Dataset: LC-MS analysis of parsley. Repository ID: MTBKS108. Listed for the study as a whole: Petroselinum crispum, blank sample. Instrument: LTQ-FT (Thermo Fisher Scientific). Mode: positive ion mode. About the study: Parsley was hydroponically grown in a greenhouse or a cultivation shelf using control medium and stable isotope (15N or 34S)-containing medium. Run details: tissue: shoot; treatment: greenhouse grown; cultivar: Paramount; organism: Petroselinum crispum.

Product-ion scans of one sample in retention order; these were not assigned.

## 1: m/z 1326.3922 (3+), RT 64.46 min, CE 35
strong (>30%): 1356.248 1356.850 1406.010 1462.530 1604.314 1617.547
medium (5-30%): 624.121 771.169 1036.128 1118.925 1167.516 1201.614 1266.171 1369.230 1369.951 1406.898 1419.565 1463.477 1475.131 1476.010 1603.642 1677.981

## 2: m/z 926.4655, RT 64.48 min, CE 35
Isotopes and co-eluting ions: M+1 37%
strong (>30%): 764.343
medium (5-30%): 643.465 675.412 746.557 872.492
weak (<5%): 625.448 701.408 729.421 745.938 788.351 806.299 890.469 908.455

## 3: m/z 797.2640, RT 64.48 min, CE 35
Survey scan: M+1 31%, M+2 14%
strong (>30%): 271.147 665.132
medium (5-30%): 313.165 359.311 621.157 647.265 753.287
weak (<5%): 239.216 255.245 336.961 379.203 395.035 403.301 440.814 519.148 565.051 603.035 629.261 635.493 649.946 670.236 778.894

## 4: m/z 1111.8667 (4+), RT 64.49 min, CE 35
strong (>30%): 704.874 1518.304 1518.988
medium (5-30%): 535.467 592.028 639.658 648.486 705.775 859.449 1012.692 1364.397 1408.732
weak (<5%): 577.703 612.791 696.001 821.295 1013.487 1363.698 1413.690 1575.135 1576.072 1631.906

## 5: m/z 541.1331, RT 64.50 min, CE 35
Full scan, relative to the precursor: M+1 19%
strong (>30%): 231.093 255.078 273.118 377.158
medium (5-30%): 164.919 183.067 212.945 227.088 229.154 281.203 325.081 359.165 437.281 484.241 522.636 523.473
weak (<5%): 314.963 354.208 396.975 467.263 495.170 531.742

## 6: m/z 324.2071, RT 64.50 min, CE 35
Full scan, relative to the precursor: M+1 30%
strong (>30%): 268.099
weak (<5%): 212.057 306.261

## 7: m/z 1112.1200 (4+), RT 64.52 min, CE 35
strong (>30%): 704.937 1363.864 1518.227 1518.863
medium (5-30%): 535.316 648.519 859.566 1012.736 1408.673 1574.664 1575.297
weak (<5%): 468.833 631.052 647.335 737.071 1025.406 1045.355 1182.457 1410.014 1413.224 1519.668 1631.539

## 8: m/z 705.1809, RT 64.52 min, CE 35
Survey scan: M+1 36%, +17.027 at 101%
strong (>30%): 384.049 396.472 397.358 573.102 575.340 669.247 686.754 687.546
medium (5-30%): 306.895 353.323 398.280 399.079 434.107 487.149 543.104 601.244 614.491 618.924 639.259 661.392 685.564 695.834

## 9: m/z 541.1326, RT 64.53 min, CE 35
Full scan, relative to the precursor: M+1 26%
strong (>30%): 231.022 255.020 359.014 377.027
medium (5-30%): 185.046 210.965 213.061 227.117 229.107 235.141 237.171 273.032 341.179 397.083 423.487 454.969 467.396 483.364 496.544 522.189 523.134 525.670

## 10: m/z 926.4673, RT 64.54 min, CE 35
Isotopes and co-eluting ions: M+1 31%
strong (>30%): 764.330
medium (5-30%): 643.328 675.429 746.389 872.533 890.466
weak (<5%): 641.298 729.526 788.509 806.086 806.692 907.985 908.677

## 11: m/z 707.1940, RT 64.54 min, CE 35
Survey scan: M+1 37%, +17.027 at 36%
strong (>30%): 689.247
medium (5-30%): 287.220 339.105 359.227 391.268 433.515 434.128 489.330 508.294 519.174 526.484 588.638 601.375 617.332 621.440 622.420 636.754 639.268 647.449 660.056 663.365 685.589

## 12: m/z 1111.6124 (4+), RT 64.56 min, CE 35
strong (>30%): 704.963 1012.651 1518.236 1518.891
medium (5-30%): 592.101 639.284 648.327 669.553 696.033 1000.772 1035.415 1316.385 1363.793 1408.770 1575.234
weak (<5%): 582.800 755.450 859.529 907.212 998.386 1050.156 1550.192

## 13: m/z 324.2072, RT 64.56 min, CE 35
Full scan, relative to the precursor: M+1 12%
strong (>30%): 268.174
weak (<5%): 212.002

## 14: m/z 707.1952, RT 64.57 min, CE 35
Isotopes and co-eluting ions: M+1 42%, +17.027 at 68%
strong (>30%): 341.321 544.489 583.812 649.210 689.068
medium (5-30%): 452.135 499.421 560.690 575.483 585.021 594.374 601.158 603.893 617.661 621.663 626.625 640.669 646.272 647.320 647.992 663.151 674.193

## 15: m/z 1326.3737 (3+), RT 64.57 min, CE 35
strong (>30%): 1356.858 1462.944 1603.794 1604.615
medium (5-30%): 624.053 771.060 1035.991 1118.819 1119.457 1202.124 1356.208 1357.659 1369.611 1370.506 1405.702 1406.341 1419.467 1420.168 1476.453 1617.626 1618.926 1735.428

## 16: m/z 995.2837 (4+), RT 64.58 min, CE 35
strong (>30%): 975.431 1067.628 1070.234 1117.245 1130.708 1157.020
medium (5-30%): 491.395 649.047 770.971 914.134 938.041 977.412 1075.499 1080.540 1081.285 1129.175 1129.894 1188.178 1215.809 1266.554 1356.979 1689.379

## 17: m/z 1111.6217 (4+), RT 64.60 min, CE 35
strong (>30%): 704.971 1518.549
medium (5-30%): 648.432 859.807 1012.533 1050.500 1363.956 1408.727 1519.299 1574.875
weak (<5%): 673.182 737.089 988.558 1013.237 1067.582 1278.534 1295.679 1353.384 1409.723 1486.904 1550.440 1631.680

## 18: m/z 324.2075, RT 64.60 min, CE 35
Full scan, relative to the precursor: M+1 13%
strong (>30%): 268.242
weak (<5%): 212.166 306.234

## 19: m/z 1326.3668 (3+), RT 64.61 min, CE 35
strong (>30%): 1356.678 1405.969 1462.534 1604.101
medium (5-30%): 624.079 771.076 1036.129 1037.247 1118.962 1167.643 1201.985 1266.468 1369.619 1370.409 1406.794 1419.859 1475.569 1476.223 1604.937 1617.155 1617.948 1735.096

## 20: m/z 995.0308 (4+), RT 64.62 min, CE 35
strong (>30%): 913.597 1069.881 1080.469 1129.877 1157.276 1356.650
medium (5-30%): 792.504 859.447 904.705 909.043 909.917 922.669 1036.394 1063.585 1067.029 1081.381 1160.020 1166.644 1215.330 1239.504 1265.629 1370.397

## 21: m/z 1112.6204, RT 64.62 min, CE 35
strong (>30%): 648.403 705.061 1013.029
medium (5-30%): 535.047 591.978 639.500 649.352 673.516 695.996 706.010 736.949 739.494 821.295 859.719 1012.363 1035.980 1050.733
weak (<5%): 631.104 646.803 727.899 850.859 998.460

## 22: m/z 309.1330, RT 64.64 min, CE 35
strong (>30%): 229.092
medium (5-30%): 119.093 126.971 199.125 203.056 211.040 213.143 217.064 227.217 245.145 273.073 291.109
weak (<5%): 147.044 157.155 169.050 184.996 231.199 247.210 251.182 255.196 263.201 292.743

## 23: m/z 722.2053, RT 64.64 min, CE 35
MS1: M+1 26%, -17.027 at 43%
strong (>30%): 541.088
medium (5-30%): 377.101 587.056 639.702 704.334
weak (<5%): 308.203 363.145 402.265 436.839 473.505 519.931 536.275 545.164 548.431 588.372 590.427 658.421 668.313 679.088 703.449 706.909 713.722

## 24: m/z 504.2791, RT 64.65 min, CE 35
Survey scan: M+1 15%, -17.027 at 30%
strong (>30%): 221.131 282.083 309.269 310.303 393.104 417.303 458.465 468.736 485.570 486.318 486.955 487.760 494.939
medium (5-30%): 212.991 272.178 341.414 366.092 427.459 429.398 451.313 455.182 476.438

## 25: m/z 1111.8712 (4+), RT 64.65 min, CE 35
strong (>30%): 1518.371
medium (5-30%): 639.416 648.392 695.858 704.842 705.618 1012.717 1050.212 1069.499
weak (<5%): 634.104 672.907 682.251 797.511 1015.911 1035.478 1037.488 1143.684 1364.015 1408.753 1413.301 1519.034 1619.247

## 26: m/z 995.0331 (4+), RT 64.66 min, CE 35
strong (>30%): 860.249 908.916 959.237 975.655 1070.046 1080.668 1206.583 1215.558
medium (5-30%): 423.273 682.371 690.562 724.970 885.086 931.288 1081.801 1123.270 1187.780 1216.159 1221.805 1370.684 1654.538 1712.890

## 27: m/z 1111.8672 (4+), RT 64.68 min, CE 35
strong (>30%): 1518.395
medium (5-30%): 648.409 704.857 809.862 859.437 912.447 1012.607 1067.390 1068.072 1069.672 1363.645 1364.269 1377.258 1408.958 1413.516 1486.026 1519.094 1574.832
weak (<5%): 696.676 909.234 1075.036 1607.510

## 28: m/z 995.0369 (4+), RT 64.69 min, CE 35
strong (>30%): 597.654 758.525 859.689 909.908 911.018 952.293 1069.711 1080.272 1081.115 1130.341 1201.898 1370.011
medium (5-30%): 346.262 459.077 863.166 1070.342 1118.673 1216.067 1220.559 1221.952 1356.700 1370.616

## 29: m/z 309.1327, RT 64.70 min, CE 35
strong (>30%): 229.111
medium (5-30%): 118.999 185.042 199.102 203.077 211.141 213.160 217.157 227.037 245.099 250.938 273.195 291.249
weak (<5%): 147.041 157.091 169.098 173.035 175.077 201.029 231.142 247.079 255.163

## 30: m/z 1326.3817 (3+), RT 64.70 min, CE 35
strong (>30%): 1462.509 1604.258
medium (5-30%): 624.082 771.166 1036.209 1167.260 1201.451 1356.146 1356.868 1370.171 1405.663 1406.508 1419.931 1463.265 1475.618 1476.283 1617.435 1618.238
weak (<5%): 1067.127 1116.935 1555.605 1735.505

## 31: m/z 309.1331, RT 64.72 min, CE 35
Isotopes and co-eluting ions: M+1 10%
strong (>30%): 229.107
medium (5-30%): 118.940 199.089 203.078 211.077 213.084 217.118 227.101 245.105 273.165 291.132
weak (<5%): 117.033 126.993 147.004 169.131 185.018 197.172 230.966 251.062 255.071 263.155 267.933

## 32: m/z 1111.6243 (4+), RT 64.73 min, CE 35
strong (>30%): 705.003 1518.284
medium (5-30%): 648.453 1012.597 1363.980 1408.502 1519.162
weak (<5%): 433.346 634.328 696.409 810.126 867.512 887.414 954.601 998.654 1051.161 1223.268 1365.218 1521.333 1525.114 1575.141 1976.068

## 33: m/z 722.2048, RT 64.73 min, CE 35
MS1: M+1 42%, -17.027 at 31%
strong (>30%): 541.081
medium (5-30%): 314.896 703.680
weak (<5%): 268.314 376.895 396.940 405.139 459.220 560.685 587.213 594.656 602.691 605.543 609.795 622.741 630.580 632.309 678.301 678.980 685.832 704.462 707.586

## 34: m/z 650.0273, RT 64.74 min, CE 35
strong (>30%): 271.256 327.170 337.040 407.150 431.177 515.595 516.666 605.073 605.930 631.280 632.257
medium (5-30%): 228.053 324.396 440.395 476.179 496.255 519.336 600.761 603.114 607.380 613.328 617.359

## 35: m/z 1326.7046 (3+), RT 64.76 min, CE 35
strong (>30%): 1356.487 1369.537 1405.978 1462.368 1476.400 1603.694 1604.393 1617.300 1617.989
medium (5-30%): 771.231 1067.069 1167.088 1187.138 1201.835 1214.929 1248.899 1370.383 1419.444 1475.583 1511.707 1569.365 1691.354

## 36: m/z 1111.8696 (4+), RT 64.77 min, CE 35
strong (>30%): 705.065 1012.948 1518.773 1519.509
medium (5-30%): 591.313 648.559 696.244 859.301 1051.067 1364.327 1408.699
weak (<5%): 592.240 640.055 653.869 691.098 821.396 1013.907 1295.409 1409.555 1487.032 1518.051 1520.603

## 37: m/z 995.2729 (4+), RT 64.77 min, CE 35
strong (>30%): 774.241 1067.376 1080.625 1130.395 1157.200 1216.132
medium (5-30%): 743.161 747.086 857.896 864.711 908.588 909.287 951.785 975.326 977.106 1054.107 1069.728 1071.358 1116.682 1167.636 1186.461 1632.357

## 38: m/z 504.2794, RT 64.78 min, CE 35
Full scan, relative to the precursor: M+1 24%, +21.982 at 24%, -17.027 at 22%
strong (>30%): 469.292 486.334 487.223
medium (5-30%): 169.099 220.911 233.779 310.234 329.865 358.228 370.309 372.162 381.250 400.004 409.205 436.802 440.994 442.127 455.360 458.833 460.859 468.464 488.135

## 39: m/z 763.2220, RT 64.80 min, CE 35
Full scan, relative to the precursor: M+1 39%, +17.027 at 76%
strong (>30%): 271.239 281.066 518.704 718.770 719.652 745.201
medium (5-30%): 369.381 436.219 442.905 515.382 521.714 531.229 539.194 583.880 600.458 601.463 634.293 639.705 644.892 703.570 730.372 731.389

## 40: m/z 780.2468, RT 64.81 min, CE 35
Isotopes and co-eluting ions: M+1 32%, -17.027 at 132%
strong (>30%): 270.941 598.925 762.056 762.736
medium (5-30%): 386.084 399.143 434.728 438.474 489.112 495.380 563.237 582.082 607.673 618.137 627.945 633.461 687.280 690.022 705.360 718.652 736.304 747.222

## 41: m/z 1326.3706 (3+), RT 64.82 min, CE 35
strong (>30%): 1356.409 1369.766 1405.996 1462.335 1475.715 1604.268 1617.222 1618.082
medium (5-30%): 606.154 937.411 1035.963 1069.523 1127.577 1202.108 1357.628 1370.708 1418.804 1419.540 1476.456 1603.523 1677.084 1735.214

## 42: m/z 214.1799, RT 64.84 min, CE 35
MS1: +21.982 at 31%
strong (>30%): 161.118 179.092 196.253 197.159
weak (<5%): 80.959 84.949 95.027 97.025 99.043 113.006 115.091 119.087 121.021 133.100 135.056 137.042 158.008 168.054 172.105

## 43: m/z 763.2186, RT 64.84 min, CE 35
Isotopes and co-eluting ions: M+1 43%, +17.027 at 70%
strong (>30%): 271.006 601.571
medium (5-30%): 325.403 337.101 403.392 427.249 449.202 491.560 519.146 545.544 591.267 599.207 628.796 633.292 651.204 657.278 675.150 683.157 717.247 719.516 739.737 744.376

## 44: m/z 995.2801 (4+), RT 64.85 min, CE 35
strong (>30%): 843.963 908.974 913.799 937.545 950.579 1080.402 1081.228 1129.579 1157.199 1215.422
medium (5-30%): 433.482 668.336 802.966 862.438 938.588 944.489 968.168 973.250 976.629 1186.285 1214.731 1605.573

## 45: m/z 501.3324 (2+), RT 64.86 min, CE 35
strong (>30%): 402.066 428.427 446.144 472.243 483.280 490.256 516.313 534.304 560.335 578.249 604.422 648.386
medium (5-30%): 146.985 190.848 263.532 283.217 308.991 322.964 345.422 455.203 517.369 561.164

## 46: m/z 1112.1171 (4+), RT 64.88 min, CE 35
strong (>30%): 705.002 1518.354 1519.207
medium (5-30%): 648.390 690.857 696.031 736.878 859.600 950.619 1012.751 1013.512 1363.991 1408.512 1486.293 1575.249
weak (<5%): 592.429 860.311 1050.561 1187.780 1470.291 1520.827 1631.541

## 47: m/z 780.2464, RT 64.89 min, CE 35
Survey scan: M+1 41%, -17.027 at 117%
strong (>30%): 255.174 434.532 519.469 598.927 762.426
medium (5-30%): 307.002 338.203 356.139 378.338 410.315 415.166 537.884 607.203 618.077 618.765 632.340 641.310 668.156 681.600 747.110 749.963 761.207

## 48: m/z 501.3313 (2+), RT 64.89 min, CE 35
strong (>30%): 411.077 428.333 446.222 472.234 483.157 490.295 516.247 517.286 534.231 560.305 578.441 604.401
medium (5-30%): 255.360 308.899 358.313 369.411 429.270 455.188 491.678 535.335 543.380 692.366

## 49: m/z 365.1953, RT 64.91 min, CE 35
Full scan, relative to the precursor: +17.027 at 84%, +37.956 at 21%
strong (>30%): 347.115
medium (5-30%): 184.997 202.908 263.178 301.127 305.328 307.155 318.356 319.201 337.114 348.114
weak (<5%): 194.140 239.006 251.092 265.163 281.280 289.226 306.086 323.190 327.043 328.883 330.133

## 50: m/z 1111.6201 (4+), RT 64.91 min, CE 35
strong (>30%): 705.009 1518.780
medium (5-30%): 648.425 1012.774 1050.356 1364.066 1408.477 1409.733 1518.132
weak (<5%): 583.289 592.022 639.390 673.014 736.937 821.271 859.467 950.353 1051.169 1187.818 1364.973 1519.744 1550.861

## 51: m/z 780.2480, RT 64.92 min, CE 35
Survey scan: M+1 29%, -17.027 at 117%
strong (>30%): 270.942 599.148 617.684 645.127 667.316 720.514 735.037 761.595
medium (5-30%): 273.206 288.309 380.452 451.336 459.550 571.383 594.410 604.037 630.706 650.517 657.238 736.041 743.656 762.716

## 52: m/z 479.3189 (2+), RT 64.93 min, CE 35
strong (>30%): 428.364 446.172 455.105 461.311 490.213 516.286 534.278 560.350
medium (5-30%): 147.061 173.016 341.182 345.156 366.952 375.175 405.463 411.149 421.193 469.823 535.458 587.219 604.421 648.347

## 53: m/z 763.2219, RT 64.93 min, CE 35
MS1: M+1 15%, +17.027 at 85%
strong (>30%): 271.198 406.467 518.855 719.573 745.414
medium (5-30%): 291.200 323.379 490.867 560.551 570.997 599.977 601.459 603.077 627.033 674.566 677.096 686.674 688.338 696.271 734.286 741.397 753.931

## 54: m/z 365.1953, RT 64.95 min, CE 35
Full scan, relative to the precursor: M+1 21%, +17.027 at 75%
strong (>30%): 347.167
medium (5-30%): 185.114 203.163 307.211 321.275
weak (<5%): 108.967 189.003 219.024 231.022 234.271 235.145 237.155 249.164 250.067 263.151 271.020 277.182 286.696 291.115 301.678 348.110 349.309

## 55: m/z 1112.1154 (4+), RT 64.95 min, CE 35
strong (>30%): 704.830 1012.529 1518.215 1518.816
medium (5-30%): 592.042 648.485 696.599 859.479 1013.266 1050.444 1069.284 1295.980 1363.942 1408.753 1470.415 1575.165
weak (<5%): 639.736 640.439 695.732 746.851 753.247 1520.638

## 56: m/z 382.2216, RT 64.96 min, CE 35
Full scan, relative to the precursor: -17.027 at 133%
strong (>30%): 364.314 365.210
medium (5-30%): 204.063 234.912 253.081 282.079 287.685 296.128 297.292 300.005 322.245 323.243 333.242 340.263 346.265 350.842 354.340
weak (<5%): 197.204 219.943 248.861 266.027 373.823

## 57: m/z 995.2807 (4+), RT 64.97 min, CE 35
strong (>30%): 975.336 1130.704
medium (5-30%): 337.294 580.088 688.266 771.135 772.687 859.926 873.369 936.592 937.937 965.739 976.024 1067.132 1069.973 1070.645 1081.230 1118.600 1119.547 1157.048 1214.991 1479.985

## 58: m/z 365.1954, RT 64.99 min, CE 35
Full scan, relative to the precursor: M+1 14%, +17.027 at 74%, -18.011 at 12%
strong (>30%): 347.237
medium (5-30%): 185.069 203.080 305.307 329.256
weak (<5%): 163.028 172.039 221.124 223.221 225.183 263.289 267.009 275.238 280.056 283.798 290.988 306.014 307.084 319.155 321.255 324.071 348.216

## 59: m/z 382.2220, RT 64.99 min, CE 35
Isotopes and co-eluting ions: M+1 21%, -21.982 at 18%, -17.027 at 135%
strong (>30%): 364.394 365.139
medium (5-30%): 194.799 198.073 201.930 203.024 252.319 253.196 291.083 305.190 339.321 350.155 352.211 363.705
weak (<5%): 138.042 166.989 224.971 239.118 255.147 270.232 284.243 293.913

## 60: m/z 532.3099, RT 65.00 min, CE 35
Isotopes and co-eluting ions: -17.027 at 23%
strong (>30%): 203.182 221.243 335.249 514.203
medium (5-30%): 177.018 189.047 205.185 223.182 225.075 243.042 257.036 277.000 299.256 317.232 446.425 450.994 458.264 465.149 491.073 497.045 515.129 523.794
